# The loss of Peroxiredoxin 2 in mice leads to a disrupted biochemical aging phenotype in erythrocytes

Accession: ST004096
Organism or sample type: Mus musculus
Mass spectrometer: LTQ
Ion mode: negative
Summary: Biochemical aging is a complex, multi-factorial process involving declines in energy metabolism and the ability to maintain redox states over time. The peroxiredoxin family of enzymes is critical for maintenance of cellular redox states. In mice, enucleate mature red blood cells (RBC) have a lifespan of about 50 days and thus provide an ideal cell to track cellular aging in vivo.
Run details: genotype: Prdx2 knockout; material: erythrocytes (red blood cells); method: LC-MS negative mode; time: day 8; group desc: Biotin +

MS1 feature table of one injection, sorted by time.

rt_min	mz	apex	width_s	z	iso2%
4.45	407.5	1.6e3	3	-	-
4.45	624.2	1.5e3	4	-	-
4.45	628.6	1.4e3	3	-	-
4.45	402.1	1.4e3	4	-	-
4.45	347.3	1.3e3	6	-	-
4.45	552.2	1.3e3	3	-	-
4.45	257.2	8.0e3	2	1	-
4.45	356.3	2.8e3	3	-	-
4.45	415.9	2.0e3	4	-	-
4.45	343.2	2.0e3	10	-	-
4.46	239.1	1.1e4	2	-	-
4.46	262.2	5.6e3	2	-	-
4.46	347.9	5.3e3	3	1	-
4.46	440.6	4.7e3	21	-	-
4.46	471.8	2.6e3	4	-	-
4.46	263.1	1.9e3	2	-	-
4.46	374.7	1.9e3	3	-	-
4.46	373.6	1.6e3	8	-	-
4.46	362.1	1.6e3	5	-	-
4.46	308.4	1.5e3	13	-	-
4.46	406.4	1.3e3	5	-	-
4.47	329.4	2.9e3	20	-	-
4.47	378.6	1.9e3	7	-	-
4.47	445.7	1.4e3	7	-	-
4.47	478.7	1.4e3	7	-	-
4.47	786.6	1.3e3	4	-	-
4.48	370.9	3.5e3	4	-	-
4.48	502.6	2.4e3	6	-	-
4.48	396.5	2.3e3	7	-	-
4.48	461.9	2.1e3	6	-	-
4.48	579.3	1.8e3	6	-	-
4.48	546.3	1.6e3	3	-	-
4.48	272.3	1.6e3	3	-	-
4.48	722.6	1.6e3	4	-	-
4.48	586.3	1.6e3	5	-	-
4.48	451.6	1.5e3	4	-	-
4.48	292.2	1.4e3	5	-	-
4.48	724.1	1.3e3	4	1	-
4.48	310.4	2.0e3	2	-	-
4.48	500.6	1.8e3	9	-	-
